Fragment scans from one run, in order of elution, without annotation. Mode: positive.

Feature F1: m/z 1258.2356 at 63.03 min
MZ:
104.108 442.768 517.855 518.853 519.851 520.851 521.849 572.675 598.687 611.775 612.777 613.773 614.778 615.774 637.755 638.758 639.752 640.754 641.753 655.762 656.764 657.763
height:
7 7 21 7 36 8 27 8 11 25 18 89 12 10 24 19 100 12 13 12 7 42

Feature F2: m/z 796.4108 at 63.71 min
MZ:
86.097 104.107 125.000 184.073 185.077 453.137 471.148 500.314
height:
18 3 4 100 11 4 8 4

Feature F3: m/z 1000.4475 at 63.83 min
MZ:
86.097 95.086 97.101 146.982 184.073 313.273 463.222 478.330 500.312 573.488 578.792 579.289 579.791 595.469 596.472 719.461
height:
32 4 3 63 4 13 6 5 6 12 6 3 3 100 16 11

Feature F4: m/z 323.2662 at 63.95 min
MZ:
59.050 81.070 86.097 101.060 232.835 250.845 262.214 263.218 264.228 276.825 294.836 295.837 308.243 323.265
height:
9 3 3 3 7 5 100 9 5 4 45 6 4 15

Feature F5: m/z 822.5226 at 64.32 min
MZ:
69.070 72.081 81.070 86.097 95.086 104.107 109.101 146.982 184.073 417.240 476.313 477.316 478.329 549.487 550.491 571.469 572.471 695.460 754.533
height:
4 3 3 46 4 4 3 100 13 4 17 5 9 29 3 52 9 15 6

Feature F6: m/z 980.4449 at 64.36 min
MZ:
71.074 81.070 86.097 95.086 104.107 109.102 146.982 147.985 417.924 439.223 476.314 478.328 549.488 550.493 571.469 572.472 573.475 695.459 696.466 754.536
height:
3 4 35 4 3 3 100 3 3 4 8 5 25 11 43 21 5 8 4 5

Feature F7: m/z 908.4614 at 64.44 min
MZ:
81.070 83.086 86.097 95.086 97.101 104.108 146.982 439.221 476.315 478.326 549.487 550.493 571.469 572.472 649.727 650.217 650.721 695.461 696.462 754.539
height:
3 4 40 4 4 4 100 4 7 4 34 6 54 10 4 4 3 14 3 4

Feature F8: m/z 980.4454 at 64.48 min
MZ:
71.074 81.070 86.097 95.086 104.107 146.982 147.985 439.223 476.312 478.327 549.487 550.491 551.495 571.469 572.473 573.477 695.462 696.457
height:
3 3 33 4 3 100 3 4 7 4 23 11 3 42 19 5 9 4

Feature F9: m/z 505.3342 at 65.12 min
MZ:
69.071 71.074 81.070 83.086 86.097 87.100 95.086 125.000 163.015 181.026 184.073 338.802 340.799 342.798 364.781 445.271 446.274 505.337
height:
1 2 2 1 37 2 2 6 8 3 3 1 2 1 1 10 5 100

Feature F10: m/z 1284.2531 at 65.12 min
MZ:
104.107 146.982 442.767 444.764 517.854 518.855 519.851 520.853 521.849 572.674 598.689 611.774 612.776 613.773 614.778 637.754 638.755 639.752 640.752 655.765 656.767 657.763
height:
8 9 7 6 21 5 38 12 31 15 8 34 20 96 10 29 24 100 11 14 9 48

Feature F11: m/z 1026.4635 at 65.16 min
MZ:
71.074 86.097 104.107 146.982 184.073 339.290 463.223 500.314 571.469 599.503 621.485 622.488 745.479
height:
4 33 4 73 5 9 4 3 5 13 100 20 8

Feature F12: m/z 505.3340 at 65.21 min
MZ:
69.071 71.074 83.086 86.097 87.100 95.086 97.101 109.101 125.000 163.015 181.026 184.073 340.798 445.271 446.275 505.338
height:
2 2 2 47 4 2 2 2 8 12 5 4 2 15 7 100

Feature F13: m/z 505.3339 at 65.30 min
MZ:
69.070 71.074 81.070 83.086 86.097 87.100 95.086 97.101 125.000 163.015 181.026 184.073 445.271 446.275 505.338
height:
2 2 2 2 51 3 2 2 8 12 4 5 14 6 100

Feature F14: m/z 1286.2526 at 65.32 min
MZ:
104.107 146.982 184.073 476.313 519.851 520.852 521.850 522.849 523.847 526.328 574.670 613.772 614.774 615.771 621.485 639.753 640.752 641.750 642.751 657.762 658.765 659.760
height:
10 30 12 9 31 8 36 11 20 9 11 42 28 88 21 37 31 100 11 18 16 43

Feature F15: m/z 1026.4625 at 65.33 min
MZ:
71.074 86.097 95.086 146.982 184.073 339.288 476.313 489.240 504.345 599.503 600.508 621.484 622.487 745.477
height:
4 38 4 83 5 3 6 3 4 20 4 100 20 10

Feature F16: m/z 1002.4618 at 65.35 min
MZ:
71.074 81.070 83.086 86.097 95.086 97.102 146.982 439.220 476.314 575.504 576.504 597.485 598.488 605.489 621.488 721.477
height:
4 4 3 36 4 3 100 4 4 24 4 55 10 3 6 10

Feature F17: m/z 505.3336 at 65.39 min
MZ:
71.074 81.070 83.086 86.097 87.100 95.086 125.000 163.015 181.026 184.073 445.271 446.275 505.338
height:
2 2 2 48 3 2 8 13 5 4 14 6 100

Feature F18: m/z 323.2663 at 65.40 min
MZ:
59.050 232.835 250.846 262.214 263.217 264.230 294.836 295.838 300.869 308.244 323.265
height:
8 6 3 100 7 3 38 5 3 5 14

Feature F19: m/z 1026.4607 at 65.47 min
MZ:
71.074 81.070 83.086 86.097 95.086 104.108 146.982 184.073 339.290 476.313 477.318 478.325 504.345 526.328 575.502 597.485 599.503 600.507 621.485 622.487 745.477 804.548
height:
5 3 4 43 4 4 92 6 3 11 4 3 9 3 3 4 20 5 100 18 9 3

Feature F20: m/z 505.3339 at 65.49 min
MZ:
71.074 81.070 83.086 86.097 87.100 95.086 97.102 125.000 163.015 181.026 184.073 445.271 446.275 505.338
height:
2 2 2 47 3 2 1 8 12 5 4 13 6 100

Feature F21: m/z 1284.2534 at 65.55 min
MZ:
104.107 146.982 184.074 476.313 504.345 517.853 519.851 521.849 526.328 572.674 575.502 597.485 611.773 612.777 613.773 637.755 638.757 639.752 640.753 655.764 656.766 657.763
height:
12 41 15 19 15 20 35 33 13 13 10 16 31 22 90 26 23 100 11 13 11 48

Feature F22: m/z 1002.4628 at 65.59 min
MZ:
71.074 83.086 86.097 95.086 146.982 439.222 476.313 575.503 576.505 597.485 598.488 721.477 780.548
height:
3 3 32 4 100 4 4 28 5 57 9 9 4

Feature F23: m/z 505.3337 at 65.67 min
MZ:
69.070 71.074 81.070 86.097 87.100 95.086 125.000 163.015 181.026 184.073 445.271 446.275 505.338
height:
1 2 2 44 3 2 7 11 4 3 12 6 100

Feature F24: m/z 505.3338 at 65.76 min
MZ:
69.070 71.074 81.070 83.086 86.097 87.100 95.086 97.102 125.000 163.015 181.026 184.073 338.802 445.271 446.274 505.337
height:
2 2 1 2 42 3 2 2 7 11 4 4 1 13 6 100

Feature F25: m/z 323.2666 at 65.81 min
MZ:
59.050 232.835 250.845 262.214 263.217 264.229 276.824 294.836 295.836 308.244 323.265
height:
5 6 3 100 7 3 3 39 5 4 14

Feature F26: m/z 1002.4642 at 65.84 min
MZ:
71.074 81.070 83.086 86.097 95.086 97.102 146.982 439.222 476.316 575.502 576.506 597.485 598.489 605.489 721.476 780.551
height:
3 3 3 33 3 3 100 4 5 31 5 63 9 3 10 4

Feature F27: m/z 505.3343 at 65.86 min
MZ:
69.071 71.074 81.070 83.086 86.097 87.100 95.086 125.000 163.015 181.026 184.073 338.801 340.799 445.271 446.275 505.337
height:
1 2 1 1 40 3 2 6 9 4 3 2 1 10 4 100

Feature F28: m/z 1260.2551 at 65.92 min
MZ:
104.107 146.982 442.768 476.312 517.854 518.854 519.852 520.852 521.849 572.673 598.690 611.773 612.777 613.773 614.776 637.754 638.755 639.752 640.754 655.765 656.766 657.762
height:
7 7 6 9 20 5 33 8 28 12 7 28 19 88 8 26 22 100 10 14 10 44

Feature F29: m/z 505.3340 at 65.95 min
MZ:
69.070 71.074 83.086 86.097 87.100 95.086 125.000 163.015 181.026 184.073 338.802 340.799 364.781 445.272 446.275 505.337
height:
1 2 1 34 3 2 6 9 3 3 1 2 1 10 4 100

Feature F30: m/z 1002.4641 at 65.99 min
MZ:
81.070 83.086 86.097 97.101 146.982 184.074 439.224 476.315 575.503 576.506 597.485 598.487 621.486 721.477 780.546
height:
3 4 31 3 100 4 4 6 26 6 54 8 4 11 3

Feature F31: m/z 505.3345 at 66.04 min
MZ:
69.070 71.074 81.070 83.086 86.097 87.100 95.086 109.102 125.000 163.015 181.026 184.073 338.801 340.799 342.796 364.780 445.271 446.275 505.336
height:
1 1 1 1 28 2 1 1 5 7 3 2 1 2 1 1 8 4 100

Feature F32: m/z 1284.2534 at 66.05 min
MZ:
104.107 146.982 184.073 442.766 517.853 518.855 519.851 520.852 521.849 572.673 598.687 611.774 612.776 613.773 614.776 637.754 638.755 639.752 640.752 655.765 656.767 657.763
height:
8 9 6 9 20 6 38 9 28 13 7 31 20 91 9 31 23 100 11 13 11 49

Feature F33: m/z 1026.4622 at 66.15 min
MZ:
71.074 81.071 86.097 95.086 146.982 184.074 313.274 476.314 478.329 489.240 599.503 621.484 622.489 745.478
height:
4 4 38 4 72 5 8 4 3 5 13 100 21 9

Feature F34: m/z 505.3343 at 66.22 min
MZ:
69.070 71.074 81.070 83.086 86.097 87.100 95.086 97.102 109.101 125.000 163.015 181.026 184.073 338.801 340.798 342.795 364.779 445.271 446.274 505.337
height:
1 2 1 1 32 2 2 1 1 5 8 4 2 2 2 1 1 9 4 100

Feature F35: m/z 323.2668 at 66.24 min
MZ:
59.050 232.835 262.214 263.217 264.230 294.835 295.837 308.244 323.265
height:
5 5 100 8 3 33 5 5 15

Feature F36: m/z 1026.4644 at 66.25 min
MZ:
71.074 86.097 95.086 146.982 184.074 313.272 476.313 489.235 526.329 599.503 621.484 622.488 745.479
height:
4 34 4 71 4 8 5 5 4 13 100 18 9

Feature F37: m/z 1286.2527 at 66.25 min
MZ:
104.107 146.982 184.073 519.851 520.853 521.849 522.853 523.847 526.326 574.670 600.687 613.772 614.774 615.771 621.485 639.751 640.752 641.750 642.749 657.763 658.764 659.760
height:
8 18 11 36 10 37 12 22 10 14 9 40 37 97 10 42 34 100 10 19 18 49

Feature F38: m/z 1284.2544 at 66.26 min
MZ:
104.107 146.982 184.073 517.853 518.854 519.851 520.853 521.849 526.330 572.674 598.688 611.773 612.776 613.773 614.779 637.754 638.756 639.752 640.751 655.767 656.764 657.763
height:
9 11 10 24 7 36 9 28 14 16 10 32 23 95 8 31 24 100 13 14 9 48

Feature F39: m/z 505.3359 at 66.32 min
MZ:
69.070 71.074 81.070 83.086 86.097 87.100 95.086 97.102 125.000 163.015 181.026 184.073 445.271 446.274 505.338
height:
2 2 2 2 54 4 3 2 9 14 5 4 14 7 100

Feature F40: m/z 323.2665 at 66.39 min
MZ:
59.050 232.835 262.214 263.218 264.230 276.825 294.836 295.837 308.243 323.266
height:
6 6 100 7 3 3 40 5 4 13

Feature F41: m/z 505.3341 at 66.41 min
MZ:
69.071 71.074 81.070 83.086 86.097 87.100 95.086 125.000 163.015 181.026 184.073 445.271 446.275 505.339
height:
2 3 2 2 59 4 3 10 15 6 5 16 8 100

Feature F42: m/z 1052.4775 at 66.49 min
MZ:
81.070 86.097 95.086 104.107 146.982 184.074 489.236 504.344 526.332 575.501 597.484 625.519 626.524 647.501 648.504 685.436 721.475 771.494
height:
4 41 4 4 100 8 5 4 5 3 8 18 4 89 16 3 3 10

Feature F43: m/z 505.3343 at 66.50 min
MZ:
69.071 71.074 81.070 83.086 86.097 87.100 95.086 125.000 163.015 181.026 184.073 445.272 446.275 447.286 505.339
height:
2 3 2 2 60 3 3 10 16 7 5 16 7 2 100

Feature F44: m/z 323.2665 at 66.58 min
MZ:
59.050 232.835 239.095 262.214 263.218 264.230 294.836 295.837 308.243 323.265
height:
5 6 4 100 6 4 32 4 4 15

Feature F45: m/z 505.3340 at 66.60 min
MZ:
71.074 81.070 86.097 87.100 95.086 125.000 163.015 181.026 184.073 445.271 446.274 447.286 505.338
height:
3 2 64 4 3 10 16 7 5 14 7 5 100

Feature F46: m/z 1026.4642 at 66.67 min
MZ:
81.070 86.097 95.086 104.107 146.982 184.073 341.305 461.205 504.343 526.327 599.504 621.485 622.489 647.501 745.478
height:
4 38 3 4 76 7 7 4 3 4 11 100 19 5 9

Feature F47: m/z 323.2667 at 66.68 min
MZ:
59.050 232.835 262.214 263.218 264.229 294.836 295.837 308.244 323.266
height:
5 6 100 8 3 32 4 4 14

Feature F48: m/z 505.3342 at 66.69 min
MZ:
71.074 83.086 86.097 87.100 95.086 125.000 163.015 181.026 184.073 445.271 446.275 447.286 505.338
height:
2 2 57 3 3 9 13 7 4 13 6 6 100

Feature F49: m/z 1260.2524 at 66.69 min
MZ:
104.107 146.982 184.073 442.768 517.853 519.851 520.854 521.849 572.674 598.691 611.775 612.776 613.772 614.778 621.485 637.753 638.754 639.751 640.754 655.764 656.767 657.763
height:
8 18 7 7 19 34 11 31 14 7 29 20 95 9 8 30 22 100 12 16 12 49

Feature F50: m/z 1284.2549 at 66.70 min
MZ:
104.107 146.982 184.073 442.767 517.853 519.852 520.854 521.849 526.329 572.673 611.775 612.775 613.773 614.778 637.753 638.756 639.752 640.752 655.765 656.762 657.762 658.764
height:
9 14 9 8 23 37 10 29 10 13 36 20 91 10 34 21 100 14 17 10 47 8

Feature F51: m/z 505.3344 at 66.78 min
MZ:
71.074 86.097 87.100 95.086 125.000 163.015 181.026 184.073 445.271 446.275 447.286 505.337
height:
2 53 3 2 9 12 6 4 12 5 4 100

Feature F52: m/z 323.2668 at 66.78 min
MZ:
59.050 232.835 262.214 263.217 264.230 294.835 295.836 308.243 323.265
height:
5 5 100 8 4 32 4 6 16

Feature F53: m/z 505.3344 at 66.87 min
MZ:
69.071 71.074 81.070 86.097 87.100 95.086 109.101 125.000 163.015 181.026 184.073 445.271 446.274 447.285 505.338
height:
2 3 2 62 4 3 2 10 16 7 5 15 7 3 100

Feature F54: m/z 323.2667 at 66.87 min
MZ:
59.050 232.835 262.214 263.217 264.230 294.836 295.836 308.243 323.265
height:
5 4 100 8 4 29 4 4 16

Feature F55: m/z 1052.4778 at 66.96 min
MZ:
86.097 95.086 146.982 184.073 339.290 489.237 504.346 526.330 597.487 625.517 647.500 648.503 771.493
height:
37 4 75 6 6 6 3 4 5 12 100 17 8

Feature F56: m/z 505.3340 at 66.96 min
MZ:
69.071 71.074 81.070 83.086 86.097 87.100 95.086 109.101 125.000 163.015 181.026 184.073 445.271 446.275 447.285 505.339
height:
2 3 2 2 63 4 3 2 11 16 6 5 16 7 2 100

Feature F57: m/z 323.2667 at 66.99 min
MZ:
59.050 232.835 262.214 263.217 264.230 294.836 295.837 308.243 323.266
height:
4 5 100 7 4 31 3 5 15

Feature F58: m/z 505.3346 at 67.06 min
MZ:
69.071 71.074 81.070 83.086 86.097 87.100 95.086 125.000 163.015 181.026 184.073 445.271 446.275 447.286 505.338
height:
2 3 2 2 56 4 3 9 15 6 4 14 7 2 100

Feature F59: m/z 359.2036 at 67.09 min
MZ:
59.050 69.070 71.086 90.977 95.086 197.114 229.105 255.156 256.879 258.877 259.116 266.980 280.226 296.294 297.226 297.298 298.238 298.300 302.866 313.198 314.202 359.204
height:
1 1 1 2 1 2 1 1 2 1 1 1 1 1 1 13 3 2 1 7 1 100

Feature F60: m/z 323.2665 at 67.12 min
MZ:
59.050 232.835 262.214 263.217 264.229 294.836 295.837 308.243 323.265
height:
5 5 100 8 4 28 3 4 14

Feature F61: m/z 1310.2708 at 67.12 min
MZ:
104.107 146.982 184.073 442.768 517.853 519.851 520.852 521.850 526.330 572.674 611.774 612.776 613.773 614.781 637.754 638.755 639.752 640.753 647.500 655.764 656.766 657.762
height:
10 15 10 7 18 40 10 30 7 14 32 19 90 7 33 24 100 9 7 16 10 44

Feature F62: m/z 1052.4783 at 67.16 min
MZ:
86.097 95.086 146.982 184.073 367.319 625.519 647.500 648.504 771.495
height:
34 3 74 4 4 12 100 17 8

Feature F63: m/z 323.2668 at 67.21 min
MZ:
59.050 232.835 262.214 263.218 264.229 294.836 295.837 308.242 323.266
height:
5 5 100 9 3 25 3 4 13

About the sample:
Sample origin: Vulcanidas insolatus
Mass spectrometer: Q Exactive
Preparation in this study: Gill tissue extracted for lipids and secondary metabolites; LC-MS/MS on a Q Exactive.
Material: gill tissue
Project: Bathymodiolus comp
Repository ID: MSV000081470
